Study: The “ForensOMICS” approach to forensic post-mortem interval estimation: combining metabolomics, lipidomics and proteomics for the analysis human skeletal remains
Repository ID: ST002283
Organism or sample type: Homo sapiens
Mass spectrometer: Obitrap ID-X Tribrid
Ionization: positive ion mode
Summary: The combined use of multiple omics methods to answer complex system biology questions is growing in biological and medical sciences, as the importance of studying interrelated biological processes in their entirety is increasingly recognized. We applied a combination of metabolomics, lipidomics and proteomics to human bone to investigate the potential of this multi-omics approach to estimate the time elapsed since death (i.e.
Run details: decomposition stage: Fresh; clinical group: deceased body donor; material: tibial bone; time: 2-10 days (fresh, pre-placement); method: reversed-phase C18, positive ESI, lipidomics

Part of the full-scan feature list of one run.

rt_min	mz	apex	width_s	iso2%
6.31	627.5379	1.1e6	10	-
6.31	992.8080	9.1e5	12	-
6.31	591.4976	8.6e5	9	-
6.31	637.1144	7.9e5	7	-
6.31	782.6125	6.9e5	18	-
6.31	514.3906	6.8e5	6	-
6.31	538.0109	6.2e5	6	-
6.34	626.5348	2.6e6	9	-
6.34	631.4904	2.1e6	8	-
6.34	619.5290	1.9e6	10	-
6.34	834.6807	9.3e5	7	-
6.34	988.7782	6.4e5	17	-
6.34	583.7441	6.1e5	6	-
6.34	552.6860	6.0e5	8	-
6.34	786.6427	5.7e5	8	-
6.35	810.6441	1.5e6	16	-
6.35	708.5440	6.6e5	7	-
6.35	865.6934	6.1e5	16	-
6.38	659.5192	2.3e6	9	-
6.39	601.5187	1.8e6	8	-
6.40	862.6236	1.7e6	5	23
6.40	1140.8180	1.3e6	2	-
6.40	814.6381	9.5e5	12	-
6.40	636.5270	6.6e5	7	-
6.40	983.7136	5.9e5	23	-
6.41	617.5135	9.1e5	11	-
6.41	371.2652	5.9e5	6	-
6.41	841.6572	5.7e5	10	-
6.42	793.5435	1.7e6	7	-
6.42	1076.8378	8.3e5	3	-
6.43	726.0586	1.0e6	4	-
6.44	635.5240	1.3e6	9	-
6.44	840.6536	1.1e6	9	-
6.44	721.5850	8.5e5	4	-
6.44	722.5475	7.6e5	4	-
6.44	787.5265	7.0e5	5	-
6.44	685.5653	6.6e5	4	-
6.44	1170.8554	6.1e5	14	-
6.45	708.8584	6.1e5	5	-
6.46	593.0882	1.1e6	6	-
6.46	754.5353	7.4e5	5	-
6.49	652.5508	2.0e6	11	-
6.49	657.5062	1.5e6	11	-
6.50	763.6074	1.0e6	8	-
6.52	803.5994	1.2e6	9	-
6.57	577.7440	2.5e6	6	-
6.57	563.0684	2.5e6	12	-
6.57	483.3768	1.9e6	37	-
6.57	513.8891	1.5e6	5	-
6.57	580.4293	1.4e6	4	-
6.57	508.3258	9.7e5	3	-
6.57	558.4166	9.6e5	7	-
6.57	378.3586	9.6e5	10	-
6.57	637.1145	8.4e5	5	-
6.57	572.9335	6.3e5	34	-
6.58	850.6756	3.0e6	11	-
6.58	822.6444	2.6e6	13	-
6.58	789.6219	1.5e6	4	-
6.58	808.5844	1.5e6	6	-
6.58	829.6151	1.3e6	8	-
6.58	796.6657	1.2e6	8	-
6.58	838.6749	1.2e6	16	-
6.58	827.5981	7.7e5	16	-
6.58	940.6922	7.1e5	25	-
6.58	998.7847	6.4e5	14	-
6.58	863.6771	6.2e5	11	-
6.59	1125.8266	1.4e6	3	-
6.59	655.5700	1.1e6	7	-
6.59	976.7436	9.1e5	4	-
6.59	834.6812	8.6e5	7	-
6.59	942.7078	8.4e5	7	-
6.59	801.5836	8.2e5	8	-
6.59	771.6157	7.0e5	3	-
6.59	581.7027	6.4e5	11	-
6.59	583.7451	6.3e5	8	-
6.59	865.6938	5.6e5	11	-
6.60	812.6594	1.2e6	13	-
6.60	956.7730	1.2e6	15	-
6.60	822.6821	8.7e5	7	-
6.60	972.7653	7.5e5	14	-
6.63	524.3745	1.4e6	17	-
6.63	753.9732	8.0e5	11	-
6.63	624.5194	6.8e5	6	-
6.63	582.0373	6.5e5	6	-
6.63	569.0689	6.4e5	35	-
6.68	668.4820	2.4e6	22	-
6.68	682.9989	2.0e6	10	-
6.68	607.0949	1.9e6	13	-
6.68	780.5506	1.8e6	5	-
6.68	806.6494	1.5e6	20	-
6.68	651.1213	1.4e6	10	-
6.68	887.6086	1.3e6	3	-
6.68	807.6531	1.3e6	3	-
6.68	566.4777	1.3e6	5	-
6.68	568.4005	1.2e6	12	-
6.68	534.3870	1.2e6	10	-
6.68	524.7087	1.2e6	5	-
6.68	422.3847	1.1e6	2	-
6.68	583.4099	1.1e6	7	-
6.68	778.6188	1.1e6	10	-
